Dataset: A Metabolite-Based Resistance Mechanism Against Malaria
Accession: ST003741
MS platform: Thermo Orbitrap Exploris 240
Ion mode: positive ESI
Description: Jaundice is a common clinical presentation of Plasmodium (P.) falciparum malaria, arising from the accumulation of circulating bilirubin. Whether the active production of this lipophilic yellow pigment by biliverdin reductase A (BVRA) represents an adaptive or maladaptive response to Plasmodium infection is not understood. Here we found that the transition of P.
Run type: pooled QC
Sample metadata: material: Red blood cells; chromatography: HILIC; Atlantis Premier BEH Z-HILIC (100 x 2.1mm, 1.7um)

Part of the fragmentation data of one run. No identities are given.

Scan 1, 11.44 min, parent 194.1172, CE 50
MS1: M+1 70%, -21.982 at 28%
#m/z abundance
58.0652 29
107.0493 31
135.0440 100
194.1173 59

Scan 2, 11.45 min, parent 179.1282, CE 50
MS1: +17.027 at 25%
#m/z abundance
65.5179 72
68.9398 70
76.0217 100
99.5553 66
135.3629 63
144.8445 64
161.4157 63

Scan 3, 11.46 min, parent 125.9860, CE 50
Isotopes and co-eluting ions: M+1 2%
#m/z abundance
46.9620 35
62.0454 39
70.8819 33
83.0943 33
106.8866 36
108.0443 100

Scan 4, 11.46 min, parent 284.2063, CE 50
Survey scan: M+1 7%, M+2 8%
#m/z abundance
68.9115 85
89.0593 100
93.1285 74
127.9245 98
223.2517 99

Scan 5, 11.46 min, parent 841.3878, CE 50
#m/z abundance
587.5304 95
632.0704 100

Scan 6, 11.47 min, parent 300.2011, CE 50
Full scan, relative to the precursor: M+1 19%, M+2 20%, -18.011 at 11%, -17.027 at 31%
#m/z abundance
66.6284 68
91.0791 85
94.4094 78
107.2300 71
135.0436 100

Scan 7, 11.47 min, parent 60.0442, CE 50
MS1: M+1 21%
#m/z abundance
42.0337 1
43.0178 37
60.0443 100

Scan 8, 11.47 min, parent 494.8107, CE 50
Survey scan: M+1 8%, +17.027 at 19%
#m/z abundance
69.9886 82
80.6562 90
86.1632 100
87.9029 78
100.8946 86

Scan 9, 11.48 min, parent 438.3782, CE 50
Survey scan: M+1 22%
#m/z abundance
58.9650 84
89.0598 100
122.1659 81
182.0147 86
238.0987 81
249.2854 87
415.7542 84

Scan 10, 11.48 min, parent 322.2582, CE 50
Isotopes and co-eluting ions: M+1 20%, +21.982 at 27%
#m/z abundance
74.1475 100
83.3204 91
252.4674 94
272.4411 96

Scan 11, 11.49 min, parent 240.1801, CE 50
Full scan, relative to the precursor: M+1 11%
#m/z abundance
53.9205 100
59.0394 80
87.0949 92
101.9144 94
135.0930 81
138.0488 84
148.0575 86
150.1145 84
170.9783 82
185.1690 95
187.2140 82
191.9263 90
195.0077 80
205.9606 91

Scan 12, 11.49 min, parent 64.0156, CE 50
#m/z abundance
52.1335 100
53.8322 84
57.6708 93

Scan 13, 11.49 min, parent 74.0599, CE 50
#m/z abundance
46.0650 100
74.0601 6

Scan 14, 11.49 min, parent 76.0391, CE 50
#m/z abundance
60.4393 96
74.2663 100

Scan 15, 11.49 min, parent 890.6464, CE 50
#m/z abundance
470.6987 98
713.7839 100

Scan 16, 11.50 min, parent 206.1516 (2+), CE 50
#m/z abundance
58.0651 27
60.0807 7
70.0650 16
81.0336 1
84.0806 31
85.0843 2
98.0962 2
128.1070 5
138.0915 4
161.6281 2
183.1491 3
184.1580 4
206.1518 100
241.1548 8

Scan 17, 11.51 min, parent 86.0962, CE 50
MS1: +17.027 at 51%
#m/z abundance
83.4866 22
86.0966 100

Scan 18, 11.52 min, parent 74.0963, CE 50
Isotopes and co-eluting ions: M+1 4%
#m/z abundance
46.0651 11
74.0964 100

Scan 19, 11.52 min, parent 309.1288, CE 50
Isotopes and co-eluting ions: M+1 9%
#m/z abundance
59.0493 100
76.0217 95
84.0444 92
138.0551 100
159.9126 67
208.8987 66

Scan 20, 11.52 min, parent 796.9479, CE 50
#m/z abundance
1865.2377 75
2322.5874 100
3105.3792 78
5898.2363 87

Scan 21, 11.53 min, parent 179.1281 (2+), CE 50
#m/z abundance
55.1079 18
67.0543 26
70.0655 37
84.0810 100
92.0783 29
147.6127 20
152.0713 37
166.3199 16
179.1291 26
183.1483 20
228.1706 38
229.1543 23
234.1186 16
266.9730 18

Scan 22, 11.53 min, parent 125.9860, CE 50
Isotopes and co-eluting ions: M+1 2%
#m/z abundance
41.2057 28
52.8655 25
62.0000 27
108.0445 100
113.6730 30

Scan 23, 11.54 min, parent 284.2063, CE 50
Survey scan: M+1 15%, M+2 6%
#m/z abundance
58.1835 70
58.9236 67
60.2838 70
65.3924 100
91.1929 76
92.1876 81
243.6418 99
263.6228 97

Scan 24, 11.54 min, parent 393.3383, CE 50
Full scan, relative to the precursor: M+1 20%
#m/z abundance
51.0967 24
58.4491 20
92.5187 20
219.1089 20
251.1681 24
322.2521 100

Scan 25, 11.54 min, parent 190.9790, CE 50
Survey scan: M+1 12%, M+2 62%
#m/z abundance
43.3719 87
45.7350 91
50.9680 93
59.5334 92
63.4977 100
99.3234 87

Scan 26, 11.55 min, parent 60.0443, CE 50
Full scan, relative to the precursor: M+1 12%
#m/z abundance
42.0338 2
43.0178 36
47.2629 1
60.0443 100

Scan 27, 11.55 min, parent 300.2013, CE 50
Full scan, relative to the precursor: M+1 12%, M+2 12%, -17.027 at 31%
#m/z abundance
63.0056 100
79.5933 80
88.7857 78
166.9481 89
233.5903 79

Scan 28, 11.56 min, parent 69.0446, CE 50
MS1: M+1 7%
#m/z abundance
46.2950 11
47.6983 12
58.5485 12
69.0447 100

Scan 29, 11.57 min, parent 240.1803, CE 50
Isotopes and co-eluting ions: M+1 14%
#m/z abundance
58.0650 75
64.2485 60
72.0371 57
85.5587 70
228.4240 100

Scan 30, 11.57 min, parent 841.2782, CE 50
#m/z abundance
110.0712 100
120.0803 34
129.1020 48
263.2854 25

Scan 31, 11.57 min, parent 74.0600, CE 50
#m/z abundance
46.0650 100

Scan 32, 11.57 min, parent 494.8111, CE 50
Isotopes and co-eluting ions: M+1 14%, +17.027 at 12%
#m/z abundance
56.6982 82
84.3159 97
142.6514 89
203.8485 100
485.8102 80

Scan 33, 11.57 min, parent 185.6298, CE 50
#m/z abundance
58.0651 78
84.0808 100
98.0778 42
100.9669 58

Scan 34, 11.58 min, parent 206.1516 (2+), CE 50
#m/z abundance
58.0650 27
60.0807 8
70.0650 15
84.0806 28
98.0961 1
128.1065 3
138.0912 4
143.1540 2
183.1489 3
184.1568 5
195.1500 2
206.1517 100
240.1707 2
241.1551 8

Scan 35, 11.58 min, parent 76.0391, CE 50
#m/z abundance
40.2712 94
47.6984 100
50.9059 87

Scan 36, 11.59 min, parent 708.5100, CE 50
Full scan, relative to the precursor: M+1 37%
#m/z abundance
213.9461 40
311.9303 38
322.7776 37
327.0808 100
383.1418 70
439.2041 55
495.2707 62
551.3266 79
607.3927 50

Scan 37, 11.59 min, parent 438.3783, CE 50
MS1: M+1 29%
#m/z abundance
63.2532 100
86.6581 92
123.4726 90

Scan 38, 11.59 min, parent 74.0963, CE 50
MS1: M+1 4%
#m/z abundance
46.0651 11
74.0964 100

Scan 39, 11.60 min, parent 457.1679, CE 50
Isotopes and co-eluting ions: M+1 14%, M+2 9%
#m/z abundance
58.0652 65
64.9021 34
127.0328 100
243.2710 34
251.0423 58
267.0375 37
310.1161 91
326.1131 47

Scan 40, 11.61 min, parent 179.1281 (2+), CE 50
#m/z abundance
58.0651 12
67.0544 19
70.0649 39
84.0807 100
85.0650 14
92.0783 17
124.0758 8
147.6125 16
152.0705 23
179.1290 36
183.1499 16
228.1705 30
229.1541 25
340.2243 15

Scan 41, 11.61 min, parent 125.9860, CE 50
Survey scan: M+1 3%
#m/z abundance
61.2064 26
84.9601 27
105.8079 25
108.0447 100

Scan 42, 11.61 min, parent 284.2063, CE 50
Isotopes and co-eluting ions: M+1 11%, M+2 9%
#m/z abundance
50.1745 73
106.8598 78
110.0176 74
110.2955 100
128.5430 82
148.7245 79
160.6727 82

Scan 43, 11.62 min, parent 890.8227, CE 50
#m/z abundance
93.0445 13
110.0711 100
120.0810 18
129.1023 23

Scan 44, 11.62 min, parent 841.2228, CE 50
#m/z abundance
110.0711 100
122.1098 24
197.2552 20
302.4713 22

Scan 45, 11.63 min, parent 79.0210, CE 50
#m/z abundance
63.9978 23
79.0213 100

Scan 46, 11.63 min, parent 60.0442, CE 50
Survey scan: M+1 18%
#m/z abundance
42.0338 3
43.0177 35
52.7759 1
60.0443 100

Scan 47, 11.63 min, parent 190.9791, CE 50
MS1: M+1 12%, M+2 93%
#m/z abundance
49.8490 82
76.4534 100
82.6451 100
94.1618 88
146.3433 92

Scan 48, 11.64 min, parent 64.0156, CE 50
#m/z abundance
52.5074 100

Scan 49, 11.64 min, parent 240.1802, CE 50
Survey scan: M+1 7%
#m/z abundance
54.4861 46
58.0651 100
78.2419 46
85.8656 47
95.1560 61
217.3812 50

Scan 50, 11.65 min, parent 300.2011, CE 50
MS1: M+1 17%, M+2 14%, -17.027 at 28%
#m/z abundance
54.1350 92
56.5327 97
87.1656 95
94.1936 100
237.7068 93

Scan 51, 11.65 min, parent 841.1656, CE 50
#m/z abundance
518.7142 87
605.7031 100
800.6103 80

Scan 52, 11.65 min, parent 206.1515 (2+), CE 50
#m/z abundance
58.0650 30
59.0729 2
60.0807 10
70.0650 17
84.0806 32
98.0966 2
128.1068 3
138.0913 4
183.1487 3
184.1568 6
195.1487 2
206.1517 100
240.1705 2
241.1547 10

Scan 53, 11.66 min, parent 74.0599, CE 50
#m/z abundance
46.0650 100
74.0600 6

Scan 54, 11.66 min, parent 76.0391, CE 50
#m/z abundance
76.0392 100
76.4422 84

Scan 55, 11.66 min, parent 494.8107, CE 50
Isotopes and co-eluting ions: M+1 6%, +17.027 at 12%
#m/z abundance
56.5004 95
92.5244 92
115.0365 90
148.4032 100
155.3121 91

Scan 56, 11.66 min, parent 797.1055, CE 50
#m/z abundance
405.8781 98
408.1392 88
433.6712 90
435.6806 82
500.0883 77
510.8105 88
516.8613 80
547.7459 82
548.7404 82
633.6016 95
666.2947 78
677.5831 83
684.2192 85
718.2250 100

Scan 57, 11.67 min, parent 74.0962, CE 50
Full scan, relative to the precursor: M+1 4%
#m/z abundance
46.0650 10
74.0963 100

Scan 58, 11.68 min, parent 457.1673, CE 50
#m/z abundance
58.9164 74
127.0328 100
448.3097 74

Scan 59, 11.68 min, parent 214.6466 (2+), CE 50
#m/z abundance
63.7960 86
70.0651 100
71.8663 80
86.6927 93
87.6250 95
89.8986 92
166.3380 85
200.2382 82
367.1010 98

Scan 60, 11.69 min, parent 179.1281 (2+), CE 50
#m/z abundance
58.0652 11
67.0541 29
70.0651 39
84.0807 100
85.0647 12
92.0780 16
147.6124 28
152.0704 30
169.0972 11
179.1282 47
183.1489 15
228.1703 44
229.1537 31
340.2243 13

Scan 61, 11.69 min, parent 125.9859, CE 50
#m/z abundance
84.9596 45
108.0443 100
108.9825 30

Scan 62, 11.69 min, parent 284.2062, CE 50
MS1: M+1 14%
#m/z abundance
51.3371 100
63.6916 78
74.0877 97
117.5980 89
130.2348 90
138.2356 87
190.7033 97

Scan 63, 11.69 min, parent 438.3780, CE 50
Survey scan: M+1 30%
#m/z abundance
58.4320 79
58.8604 78
89.0602 100
94.5614 89
98.4494 85
124.9748 79
130.5982 86
153.7677 75
168.2621 82
169.3598 75
357.3878 86

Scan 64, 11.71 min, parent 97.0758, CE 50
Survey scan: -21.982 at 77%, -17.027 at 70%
#m/z abundance
65.1021 9
97.0759 100

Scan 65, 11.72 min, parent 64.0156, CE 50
#m/z abundance
41.9912 94
42.3484 87
45.0570 100
46.8700 84
50.8903 95
62.1673 100

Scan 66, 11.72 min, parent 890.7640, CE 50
#m/z abundance
429.2001 90
454.5202 92
475.2450 94
501.2964 90
530.0201 97
552.4807 88
579.1116 88
583.9771 97
658.0441 99
682.1034 92
705.4047 100
760.0451 89
794.4011 94
860.7378 98

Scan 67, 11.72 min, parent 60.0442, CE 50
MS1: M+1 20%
#m/z abundance
42.0337 3
43.0177 36
60.0443 100

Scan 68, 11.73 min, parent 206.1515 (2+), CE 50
#m/z abundance
58.0650 28
59.0730 1
60.0807 8
70.0650 16
72.0806 1
84.0806 28
98.0962 2
128.1070 3
138.0916 3
183.1491 2
184.1567 5
206.1518 100
240.1703 2
241.1547 10

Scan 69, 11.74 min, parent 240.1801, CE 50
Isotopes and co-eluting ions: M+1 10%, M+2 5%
#m/z abundance
56.0595 55
58.0651 100
59.9896 59

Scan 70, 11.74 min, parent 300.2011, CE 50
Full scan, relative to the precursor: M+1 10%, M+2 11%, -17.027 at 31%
#m/z abundance
50.4023 97
123.3347 99
172.7683 100
187.3920 91

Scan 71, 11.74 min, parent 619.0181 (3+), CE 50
#m/z abundance
230.6076 92
400.7571 97
480.9335 90
767.1612 100
797.0071 90

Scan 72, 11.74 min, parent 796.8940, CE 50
#m/z abundance
86.7539 42
110.0708 100
356.5605 46

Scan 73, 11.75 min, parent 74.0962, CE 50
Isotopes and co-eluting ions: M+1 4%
#m/z abundance
46.0650 11
74.0963 100

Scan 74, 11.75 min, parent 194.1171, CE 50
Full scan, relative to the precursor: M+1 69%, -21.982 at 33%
#m/z abundance
58.0652 29
107.0491 15
135.0437 100
194.1172 90

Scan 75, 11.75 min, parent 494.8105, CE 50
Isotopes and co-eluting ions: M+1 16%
#m/z abundance
131.9518 66
196.4993 74
196.5226 83
246.8070 84
318.7922 100

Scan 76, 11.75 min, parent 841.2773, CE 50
#m/z abundance
1089.8290 96
1890.4081 83
1893.4266 100
2854.1477 96

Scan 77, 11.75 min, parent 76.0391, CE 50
#m/z abundance
46.3699 79
65.6000 71
76.0391 100

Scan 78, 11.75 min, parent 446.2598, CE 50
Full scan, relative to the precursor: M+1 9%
#m/z abundance
58.9236 25
70.0653 100
248.1603 32
273.2210 29
290.9444 26

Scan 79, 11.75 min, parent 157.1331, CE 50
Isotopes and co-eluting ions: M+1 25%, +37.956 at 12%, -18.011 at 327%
#m/z abundance
49.8098 86
78.4778 80
113.1071 100
115.2338 82
135.9472 78
147.8693 81

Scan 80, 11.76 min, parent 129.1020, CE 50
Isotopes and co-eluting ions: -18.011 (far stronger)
#m/z abundance
112.0995 68
129.1020 100

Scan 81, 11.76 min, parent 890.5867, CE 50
#m/z abundance
701.2260 100
848.9202 99

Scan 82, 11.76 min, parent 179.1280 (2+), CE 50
#m/z abundance
60.0806 10
67.0541 24
70.0651 43
84.0806 100
85.0647 16
92.0779 16
96.0807 10
147.6124 26
152.0706 30
179.1284 46
183.1491 17
228.1705 38
229.1539 29
340.2235 14

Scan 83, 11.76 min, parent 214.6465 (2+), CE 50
#m/z abundance
67.0542 44
70.0650 49
83.5958 25
84.0808 100
90.0550 40
96.0813 24
111.2235 26
128.6178 22
177.7153 22
209.0595 22
228.1686 37
282.7303 22
294.2168 53
357.2498 33

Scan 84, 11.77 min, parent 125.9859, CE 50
#m/z abundance
81.0332 32
84.9596 33
108.0445 100

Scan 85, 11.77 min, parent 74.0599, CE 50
#m/z abundance
46.0650 100
74.0600 6

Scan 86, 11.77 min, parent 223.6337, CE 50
#m/z abundance
70.0651 100
70.2638 28
74.3295 29
95.1212 33
160.1117 32

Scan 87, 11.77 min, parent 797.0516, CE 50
#m/z abundance
84.0806 83
95.9325 67
110.0711 100
195.2087 71
200.1905 80
263.1484 81
290.7595 79

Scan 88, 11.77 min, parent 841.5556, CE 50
#m/z abundance
1203.8024 100
1386.4791 91

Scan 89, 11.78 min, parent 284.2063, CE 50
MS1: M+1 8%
#m/z abundance
90.6611 100
96.4079 92
145.2008 100

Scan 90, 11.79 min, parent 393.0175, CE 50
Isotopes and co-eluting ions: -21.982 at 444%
#m/z abundance
54.0229 32
142.9482 51
256.9788 47
322.2535 100

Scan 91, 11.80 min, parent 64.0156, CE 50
#m/z abundance
40.6676 100
46.9213 94
